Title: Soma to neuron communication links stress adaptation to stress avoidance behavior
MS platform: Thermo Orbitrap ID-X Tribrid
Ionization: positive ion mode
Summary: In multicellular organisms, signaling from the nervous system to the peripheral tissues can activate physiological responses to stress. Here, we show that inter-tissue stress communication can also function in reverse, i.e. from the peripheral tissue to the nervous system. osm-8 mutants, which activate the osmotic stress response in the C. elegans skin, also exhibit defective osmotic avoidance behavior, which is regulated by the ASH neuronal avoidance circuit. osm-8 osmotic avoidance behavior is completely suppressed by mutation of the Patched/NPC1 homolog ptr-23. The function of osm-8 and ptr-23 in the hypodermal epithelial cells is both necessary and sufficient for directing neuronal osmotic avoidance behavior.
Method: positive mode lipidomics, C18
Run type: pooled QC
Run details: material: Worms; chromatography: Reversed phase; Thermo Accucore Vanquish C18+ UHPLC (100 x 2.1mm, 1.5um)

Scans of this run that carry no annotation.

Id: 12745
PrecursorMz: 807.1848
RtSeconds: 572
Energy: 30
mz: [184.0733, 185.0765, 86.0963]
i: [100, 5, 3]

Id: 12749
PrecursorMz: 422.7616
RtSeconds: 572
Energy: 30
mz: [341.1793, 130.0268, 69.0690, 122.9557]
i: [100, 41, 36, 36]

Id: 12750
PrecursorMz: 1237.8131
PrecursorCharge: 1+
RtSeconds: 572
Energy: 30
mz: [184.0729, 524.3148, 504.3452, 363.9875, 413.2144]
i: [100, 70, 55, 14, 11]

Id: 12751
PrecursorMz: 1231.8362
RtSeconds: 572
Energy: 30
mz: [645.4874, 646.4908, 146.9819, 828.5473, 769.4797, 829.5508, 314.2278, 1133.0177, 631.2679, 428.1025, 564.7910, 372.2420]
i: [100, 47, 47, 43, 36, 22, 13, 13, 11, 11, 11, 10]

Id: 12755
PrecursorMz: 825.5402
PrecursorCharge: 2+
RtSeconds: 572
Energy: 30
mz: [524.3157, 504.3426, 184.0732, 844.5122, 525.3184, 864.5004, 684.9146, 1127.7783, 290.6426, 845.5291, 971.2097]
i: [100, 74, 54, 32, 26, 19, 17, 16, 16, 16, 14]

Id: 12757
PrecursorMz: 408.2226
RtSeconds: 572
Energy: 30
mz: [70.3487, 108.9172, 131.7544, 321.3827, 158.3856]
i: [100, 91, 88, 88, 84]

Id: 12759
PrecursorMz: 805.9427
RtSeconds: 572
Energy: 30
mz: [184.0733, 86.0963]
i: [100, 3]

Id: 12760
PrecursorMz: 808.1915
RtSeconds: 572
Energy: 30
mz: [184.0733, 185.0766, 86.0962, 124.9995]
i: [100, 15, 4, 2]

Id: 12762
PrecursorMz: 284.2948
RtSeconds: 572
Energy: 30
mz: [284.2931, 142.3123, 97.2813, 52.4648, 146.2948, 66.6124, 60.3125, 65.9977, 71.9021]
i: [100, 71, 71, 66, 61, 60, 59, 56, 56]

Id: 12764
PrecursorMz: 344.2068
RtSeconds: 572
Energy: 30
mz: [125.3314, 50.3549, 181.0060, 67.0936]
i: [100, 92, 84, 77]

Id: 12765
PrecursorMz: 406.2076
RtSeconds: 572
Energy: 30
mz: [50.0567, 136.0148, 233.1761, 127.1566, 259.8120]
i: [100, 93, 93, 90, 88]

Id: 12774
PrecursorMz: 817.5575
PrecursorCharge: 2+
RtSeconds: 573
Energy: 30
mz: [184.0731, 645.4863, 828.5571, 769.4749, 646.4917, 524.3086, 770.4792, 806.5665, 829.5612, 504.3441, 185.0767, 623.5026, 333.0356, 525.3204]
i: [100, 26, 13, 10, 8, 8, 5, 4, 4, 3, 3, 2, 2, 2]

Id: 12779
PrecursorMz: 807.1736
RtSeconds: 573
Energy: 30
mz: [184.0733, 185.0765, 86.0962]
i: [100, 4, 3]

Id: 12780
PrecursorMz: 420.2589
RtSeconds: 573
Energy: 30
mz: [66.7492, 237.0062, 58.0738, 50.8688]
i: [100, 88, 81, 79]

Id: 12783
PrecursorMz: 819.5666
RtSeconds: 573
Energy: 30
mz: [184.0732, 185.0769, 86.0964, 125.0003, 524.3185, 646.4879, 374.1823, 167.0602, 124.8831]
i: [100, 11, 7, 5, 5, 5, 5, 4, 4]

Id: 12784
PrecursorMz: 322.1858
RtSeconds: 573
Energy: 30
mz: [59.7930, 82.1283, 66.8353, 52.6460]
i: [100, 93, 92, 91]

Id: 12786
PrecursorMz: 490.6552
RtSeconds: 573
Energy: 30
mz: [455.7819, 100.8121, 54.5214, 250.2561, 63.3492, 199.6705]
i: [100, 91, 87, 85, 84, 83]

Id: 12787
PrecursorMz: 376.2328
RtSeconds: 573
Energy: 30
mz: [318.8989, 101.4383, 68.8511, 210.6725]
i: [100, 99, 88, 77]

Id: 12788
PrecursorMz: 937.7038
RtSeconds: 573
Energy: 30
mz: [184.0729, 224.2509, 261.0310, 793.0204, 207.1527]
i: [100, 12, 10, 10, 9]

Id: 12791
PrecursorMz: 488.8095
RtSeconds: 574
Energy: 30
mz: [82.6569, 60.2700, 339.2070, 52.5323, 393.0963, 89.6963]
i: [100, 95, 93, 90, 86, 72]

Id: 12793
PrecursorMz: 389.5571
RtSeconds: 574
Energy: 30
mz: [92.1952, 51.4907, 58.6332, 59.0054, 63.8058, 118.4506, 79.7824, 198.8191]
i: [100, 98, 97, 91, 90, 85, 84, 82]

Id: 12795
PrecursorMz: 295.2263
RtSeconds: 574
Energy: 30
mz: [59.3936, 95.1477, 50.3230]
i: [100, 92, 88]

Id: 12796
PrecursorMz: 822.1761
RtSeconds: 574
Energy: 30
mz: [184.0743, 391.9843, 89.9890, 101.9507, 107.9154]
i: [100, 33, 30, 27, 26]

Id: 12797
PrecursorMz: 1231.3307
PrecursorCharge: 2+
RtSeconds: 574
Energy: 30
mz: [645.4844, 828.5481, 769.4856, 646.4916, 770.4761, 829.5649, 623.5071, 1846.8593, 242.9776, 181.7207]
i: [100, 70, 53, 27, 20, 13, 12, 9, 8, 8]

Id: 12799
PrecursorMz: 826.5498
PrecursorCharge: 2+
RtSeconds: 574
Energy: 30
mz: [184.0735, 524.3184, 504.3476, 505.3460, 525.3139, 934.1421, 684.9183, 284.1251, 279.0416]
i: [100, 61, 59, 33, 26, 21, 21, 21, 20]

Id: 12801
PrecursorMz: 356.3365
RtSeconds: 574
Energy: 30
mz: [69.7784, 67.3054, 62.3043, 316.6417, 278.4280]
i: [100, 94, 85, 85, 82]

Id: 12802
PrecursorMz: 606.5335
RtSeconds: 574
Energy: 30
mz: [69.4027, 132.4558, 76.4759, 86.5069, 120.1582]
i: [100, 99, 93, 88, 84]

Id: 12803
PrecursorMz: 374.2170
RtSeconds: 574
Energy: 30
mz: [302.2930, 185.8817, 200.9611, 156.1276]
i: [100, 93, 88, 86]

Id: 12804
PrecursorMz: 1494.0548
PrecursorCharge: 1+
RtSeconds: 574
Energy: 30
mz: [184.0730, 185.0771, 807.5756, 862.1834, 1169.3663, 743.8546, 344.9894, 210.0941]
i: [100, 11, 8, 4, 4, 3, 3, 3]

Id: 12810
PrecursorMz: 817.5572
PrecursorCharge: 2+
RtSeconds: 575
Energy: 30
mz: [184.0732, 185.0763, 645.4846, 646.4836, 829.5354, 524.3116, 504.3420, 770.4866, 830.5482, 525.3168, 1201.6221, 828.5482, 771.4603, 339.1151, 518.9905, 514.5623, 664.5318]
i: [100, 8, 6, 6, 4, 4, 4, 3, 3, 3, 3, 3, 2, 2, 2, 2, 2]

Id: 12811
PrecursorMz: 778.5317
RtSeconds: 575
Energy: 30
mz: [146.9813, 595.4688, 778.5346, 573.4906, 86.0968, 184.0729, 719.4623, 584.1069, 525.0453, 407.1790, 95.0854, 238.1807]
i: [100, 88, 32, 27, 25, 21, 15, 14, 12, 11, 11, 10]

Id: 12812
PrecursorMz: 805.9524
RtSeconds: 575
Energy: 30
mz: [184.0733, 86.0962]
i: [100, 3]

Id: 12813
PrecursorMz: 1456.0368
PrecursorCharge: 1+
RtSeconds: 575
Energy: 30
mz: [184.0731, 158.6304]
i: [100, 7]

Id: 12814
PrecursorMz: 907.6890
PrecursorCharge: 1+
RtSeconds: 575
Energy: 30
mz: [184.0738, 96.1785, 222.4990]
i: [100, 40, 40]

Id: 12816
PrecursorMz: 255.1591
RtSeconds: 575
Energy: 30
mz: [111.0437, 154.8352, 89.0716, 148.9217, 120.8836]
i: [100, 89, 82, 81, 78]

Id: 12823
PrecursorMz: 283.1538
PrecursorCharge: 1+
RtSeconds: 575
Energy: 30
mz: [138.4804, 186.2387, 204.7520, 97.5808, 153.9350, 80.4020]
i: [100, 88, 86, 82, 80, 72]

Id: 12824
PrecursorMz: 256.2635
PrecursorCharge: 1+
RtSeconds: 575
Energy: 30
mz: [256.2643, 59.5837, 55.8041]
i: [100, 26, 19]

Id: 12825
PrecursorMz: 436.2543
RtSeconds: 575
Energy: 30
mz: [149.0238, 133.1438, 229.1107, 246.2197, 145.9198]
i: [100, 64, 59, 57, 57]

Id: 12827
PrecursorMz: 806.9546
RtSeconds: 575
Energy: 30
mz: [184.0733, 185.0765, 86.0962]
i: [100, 3, 3]

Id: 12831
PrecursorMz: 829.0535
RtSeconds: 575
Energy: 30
mz: [645.4850, 146.9816, 646.4885, 769.4762, 770.4811, 623.5035, 339.2899, 487.2225, 624.5063, 184.0735, 95.0853]
i: [100, 67, 44, 25, 13, 10, 6, 5, 4, 3, 2]

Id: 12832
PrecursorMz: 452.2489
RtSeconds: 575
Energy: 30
mz: [179.1778, 113.9980, 200.1749, 79.3893, 52.7705]
i: [100, 92, 87, 83, 82]

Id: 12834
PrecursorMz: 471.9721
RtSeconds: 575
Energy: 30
mz: [170.2541, 170.2726, 178.1594, 389.5197, 50.5863, 108.1271, 126.3498, 180.6822]
i: [100, 98, 92, 91, 90, 90, 89, 86]

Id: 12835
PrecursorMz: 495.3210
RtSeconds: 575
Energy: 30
mz: [84.4553, 228.3065, 53.4127, 128.1838, 91.5824]
i: [100, 96, 89, 89, 86]

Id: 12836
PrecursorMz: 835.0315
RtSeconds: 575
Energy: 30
mz: [184.0732, 524.3159, 185.0772, 504.3457, 525.3234, 503.2961, 181.0302, 223.0033, 136.9237]
i: [100, 27, 18, 18, 9, 7, 6, 6, 6]

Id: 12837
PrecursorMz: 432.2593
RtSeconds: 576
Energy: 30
mz: [117.6782, 94.4485, 51.3643, 190.6216, 70.5198, 178.4657]
i: [100, 83, 80, 77, 77, 76]

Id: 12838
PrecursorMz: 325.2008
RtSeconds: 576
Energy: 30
mz: [107.5765, 191.3007, 102.0040, 173.3828, 108.3219]
i: [100, 95, 84, 84, 82]

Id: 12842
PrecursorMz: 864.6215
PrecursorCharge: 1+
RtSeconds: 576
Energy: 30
mz: [184.0731, 806.5662]
i: [100, 5]

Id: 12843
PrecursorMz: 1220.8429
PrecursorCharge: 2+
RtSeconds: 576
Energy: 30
mz: [184.0730, 645.4875, 828.5514, 769.4786, 829.5539, 524.3137, 646.4878, 806.5701, 770.4838, 647.4884, 807.5731, 623.5040, 1296.2356, 270.6876, 654.7106, 193.7471, 645.0864, 327.1507, 416.1118]
i: [100, 41, 27, 17, 15, 14, 14, 14, 7, 7, 7, 7, 6, 5, 4, 4, 4, 4, 4]

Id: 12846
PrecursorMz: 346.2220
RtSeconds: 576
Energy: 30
mz: [56.6845, 115.9478, 304.3440, 65.8242]
i: [100, 98, 97, 89]

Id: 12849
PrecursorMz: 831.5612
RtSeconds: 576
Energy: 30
mz: [184.0730, 648.4956, 146.9818, 647.4882, 772.4907, 646.4835, 231.7478, 102.9591]
i: [100, 28, 23, 13, 12, 10, 5, 4]

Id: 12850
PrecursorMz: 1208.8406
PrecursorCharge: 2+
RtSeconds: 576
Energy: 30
mz: [184.0729, 645.4913, 806.5627, 828.5649, 524.3091, 770.4809, 502.3261, 646.4863, 769.4772, 1398.9636, 448.4843, 417.8108, 365.9364, 361.6035]
i: [100, 23, 15, 14, 14, 13, 11, 10, 10, 8, 7, 7, 7, 7]
